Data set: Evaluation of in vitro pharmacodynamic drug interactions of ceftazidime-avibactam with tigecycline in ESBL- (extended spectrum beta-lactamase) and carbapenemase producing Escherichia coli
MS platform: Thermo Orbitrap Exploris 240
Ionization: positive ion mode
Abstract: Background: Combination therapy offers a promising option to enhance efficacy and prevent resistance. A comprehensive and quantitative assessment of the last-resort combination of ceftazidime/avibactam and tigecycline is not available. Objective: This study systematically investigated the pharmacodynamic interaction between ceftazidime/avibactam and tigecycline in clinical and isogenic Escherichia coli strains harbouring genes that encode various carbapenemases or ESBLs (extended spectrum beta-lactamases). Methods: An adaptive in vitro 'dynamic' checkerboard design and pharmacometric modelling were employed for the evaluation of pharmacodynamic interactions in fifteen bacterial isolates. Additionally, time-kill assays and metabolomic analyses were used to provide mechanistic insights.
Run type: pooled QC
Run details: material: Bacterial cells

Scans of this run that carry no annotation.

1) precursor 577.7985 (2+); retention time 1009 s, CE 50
204.2164:324 226.5574:314 228.4097:999 305.5739:328

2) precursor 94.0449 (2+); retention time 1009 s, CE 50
50.5158:82 59.5211:72 61.9854:52 62.0237:634 62.0986:49 67.0214:65 71.0290:999 71.5293:79 73.5318:199 82.0141:61 82.5368:308 83.0378:46 89.3163:46 94.0449:69 147.1494:64 169.4893:45

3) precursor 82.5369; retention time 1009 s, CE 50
42.0338:999 42.8807:809

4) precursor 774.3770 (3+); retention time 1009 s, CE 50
228.4176:999 564.3062:50 753.0448:60 888.9689:59 1152.9714:61

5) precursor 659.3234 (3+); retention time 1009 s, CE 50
167.2420:205 219.9098:222 228.3981:326 228.4292:999 454.6866:219 471.2191:209 707.0080:215 713.1678:249

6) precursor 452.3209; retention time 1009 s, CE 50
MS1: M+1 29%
58.8390:519 62.6037:476 66.6733:529 89.0594:502 95.4605:555 129.6239:500 139.9611:478 147.7805:462 178.3959:494 181.3835:496 228.4337:999

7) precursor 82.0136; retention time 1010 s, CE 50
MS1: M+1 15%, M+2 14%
81.8952:999

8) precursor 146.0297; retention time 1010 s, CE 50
56.0494:447 57.0335:999 67.9152:376 84.0808:362 99.0820:338 138.9140:356

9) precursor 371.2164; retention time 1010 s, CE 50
84.0808:999 110.0717:350 129.1028:316 359.3363:259

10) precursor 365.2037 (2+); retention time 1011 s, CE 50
84.0812:500 98.0565:381 138.7122:375 228.4282:999

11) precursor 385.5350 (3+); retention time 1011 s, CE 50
127.0861:218 129.1022:234 157.5655:147 171.7620:166 228.4175:999 230.7128:186 268.1723:155 373.3804:156 455.3122:152 725.9266:150 800.1198:156 809.7874:170

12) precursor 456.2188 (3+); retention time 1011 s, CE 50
143.1425:182 228.4283:999 229.2716:209 499.6650:220 1254.4857:210

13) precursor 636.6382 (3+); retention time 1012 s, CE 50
228.4278:999 423.2389:422 453.8254:393 470.9832:416 675.3281:490 675.8359:617 903.5795:421 1211.7814:489

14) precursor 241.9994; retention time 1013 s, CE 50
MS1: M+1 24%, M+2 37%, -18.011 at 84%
69.0916:551 84.0809:704 86.0960:547 225.1607:999

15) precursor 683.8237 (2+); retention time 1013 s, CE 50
143.0828:143 143.1182:146 156.9443:142 180.6071:119 199.0719:133 228.4232:999 241.0890:124 405.0120:134 485.7467:226

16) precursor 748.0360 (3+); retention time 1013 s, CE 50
173.5459:136 228.4251:999 280.5966:137 420.9181:150 582.2965:142

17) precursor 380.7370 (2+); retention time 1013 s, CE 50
83.6246:158 84.0807:485 84.6298:158 191.6529:147 208.0316:150 228.3943:281 228.4253:999 298.4115:152 407.7705:160 452.2133:158 597.0933:159 743.3866:213

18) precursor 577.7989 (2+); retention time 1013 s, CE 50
127.0860:265 213.0961:299 228.4184:999

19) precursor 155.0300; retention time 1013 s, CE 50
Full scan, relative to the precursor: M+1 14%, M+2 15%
79.9049:616 83.9014:530 84.0809:793 86.0089:663 86.0964:999 104.0193:494 111.1443:553 133.9418:540

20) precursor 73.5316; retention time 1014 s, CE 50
40.8757:158 43.4682:192 53.5129:165 53.6985:165 56.0494:999 56.0576:334 57.0335:588

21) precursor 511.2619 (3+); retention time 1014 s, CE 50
209.0609:298 228.4242:999 238.8318:239 256.3454:339 403.2501:303 443.2505:339 454.6764:321 513.8340:330 730.3484:337 1111.4188:385 1459.3890:353

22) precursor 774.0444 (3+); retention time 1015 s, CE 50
180.2345:150 228.4051:999 228.4358:397 426.6985:176 752.7241:350 753.0453:264 1689.0956:189 1929.6965:194

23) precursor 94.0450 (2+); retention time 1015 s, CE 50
50.5159:191 54.3665:139 58.0093:162 62.0238:712 71.0290:999 73.5316:157 82.5373:392 90.5527:144 122.7141:147 141.1068:165 143.0358:163 143.1799:156 146.2315:166

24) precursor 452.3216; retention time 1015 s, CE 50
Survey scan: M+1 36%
89.0594:256 155.0719:186 224.4492:193 228.4175:999 265.8519:192

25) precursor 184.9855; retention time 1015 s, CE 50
49.8618:999 56.9882:824 67.5359:802

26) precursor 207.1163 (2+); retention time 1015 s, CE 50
50.9709:160 56.0494:266 70.0651:323 74.0602:286 84.0434:178 110.0714:999 118.5624:161 155.8708:174 156.0765:300 228.4102:763

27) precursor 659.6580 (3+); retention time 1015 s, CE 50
165.7806:100 227.9115:90 228.4177:999 1179.2252:91 1665.5509:102

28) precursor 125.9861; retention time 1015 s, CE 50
49.2673:810 64.6357:932 84.9596:912 99.3403:999 109.0147:884 112.5711:980

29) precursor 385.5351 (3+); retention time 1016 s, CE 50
123.9202:290 127.0868:447 228.4049:999 228.4352:646 335.6679:297 711.3597:317

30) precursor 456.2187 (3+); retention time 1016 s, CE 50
143.1178:471 167.2652:282 202.4832:288 205.1573:312 206.4279:330 228.4213:999 869.9261:359

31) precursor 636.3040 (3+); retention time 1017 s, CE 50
177.1701:257 223.8884:217 228.4016:999 228.4343:863 499.1955:245 565.7459:271 767.8955:285

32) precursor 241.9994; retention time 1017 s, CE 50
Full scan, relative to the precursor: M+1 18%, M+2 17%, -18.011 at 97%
84.0808:999 86.0965:474 112.0414:434 115.8668:516 225.1609:889

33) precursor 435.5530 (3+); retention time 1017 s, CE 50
185.3325:166 193.8013:125 195.0897:159 209.7032:146 228.4176:999 344.7815:132 435.5542:159 699.6522:159 1157.9883:141 1268.2714:155

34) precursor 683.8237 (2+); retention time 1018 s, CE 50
143.0813:454 143.1171:398 228.3993:317 228.4247:999 485.7467:615 517.7468:876 573.2919:498

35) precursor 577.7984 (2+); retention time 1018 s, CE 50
126.1751:367 127.0867:383 129.1031:393 228.4043:999 228.4353:719 525.7802:419

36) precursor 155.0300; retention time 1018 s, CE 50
84.0807:707 86.0964:999 87.3951:614 142.3523:638

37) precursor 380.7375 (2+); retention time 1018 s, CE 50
84.0810:475 93.6075:171 120.8324:219 151.6552:159 228.4176:999 358.3118:216 571.4050:180

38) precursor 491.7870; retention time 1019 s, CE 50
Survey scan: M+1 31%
74.0844:414 84.0810:672 100.0760:999 319.2946:495 414.7519:448 422.1728:433

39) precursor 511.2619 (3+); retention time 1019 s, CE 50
228.4245:999 558.7117:565 1420.1653:560

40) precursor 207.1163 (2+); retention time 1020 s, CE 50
51.3871:169 56.0494:259 56.7247:191 60.2385:210 68.0036:212 70.0649:457 74.0600:379 110.0712:999 146.5785:219 156.0774:251 190.6119:203 228.3994:419 228.4310:811 274.7046:204 279.2688:190

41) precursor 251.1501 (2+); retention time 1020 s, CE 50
81.1970:79 84.0808:87 86.0964:220 91.7295:100 110.0712:999 131.1741:86 166.0614:119 178.1338:208 223.1548:187 228.4171:732 251.1504:577 273.9181:81 381.1112:82

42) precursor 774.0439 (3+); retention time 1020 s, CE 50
228.4175:999 492.2835:157 752.7064:171 753.0445:306 1132.8639:159

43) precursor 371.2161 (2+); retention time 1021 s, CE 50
84.0809:677 86.0702:188 87.6251:163 109.4469:179 110.0718:445 120.5953:197 130.0862:178 195.0881:217 228.4008:772 228.4327:999 488.3989:192

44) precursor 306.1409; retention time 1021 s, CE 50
102.0823:64 122.0153:54 123.0404:92 132.0532:90 137.0554:57 141.0516:66 150.0512:95 151.0848:109 152.0670:469 169.0950:130 178.0586:999 180.0622:234 235.1406:70 262.1511:90 280.1620:358

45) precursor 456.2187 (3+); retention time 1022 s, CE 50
143.1179:73 221.8364:62 228.4177:999 231.1958:58 516.8839:74 573.2958:67 697.7555:54

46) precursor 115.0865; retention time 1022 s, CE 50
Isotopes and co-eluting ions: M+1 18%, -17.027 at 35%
65.0862:46 70.0650:999 106.9624:55 115.0867:97

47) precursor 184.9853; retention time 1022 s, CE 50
45.8381:894 95.3013:819 150.6241:950 172.2577:999

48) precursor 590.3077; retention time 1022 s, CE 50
84.0803:382 84.9812:261 115.1362:352 152.0675:410 234.1282:379 262.1509:350 280.1638:603 281.1637:999 307.1414:398 309.8316:347 329.3034:347 399.0464:304 549.5057:319 563.9409:369

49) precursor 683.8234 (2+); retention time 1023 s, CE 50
143.1184:295 171.0770:476 228.4218:999 485.7458:479 486.9811:268 517.7452:615 573.2894:549 1075.7273:290

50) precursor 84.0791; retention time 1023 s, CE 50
55.0542:30 56.0494:181 62.9464:23 84.0807:999

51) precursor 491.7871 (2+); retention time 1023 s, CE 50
102.7362:270 110.0711:471 136.5624:279 176.8301:300 228.4177:999 558.8949:320
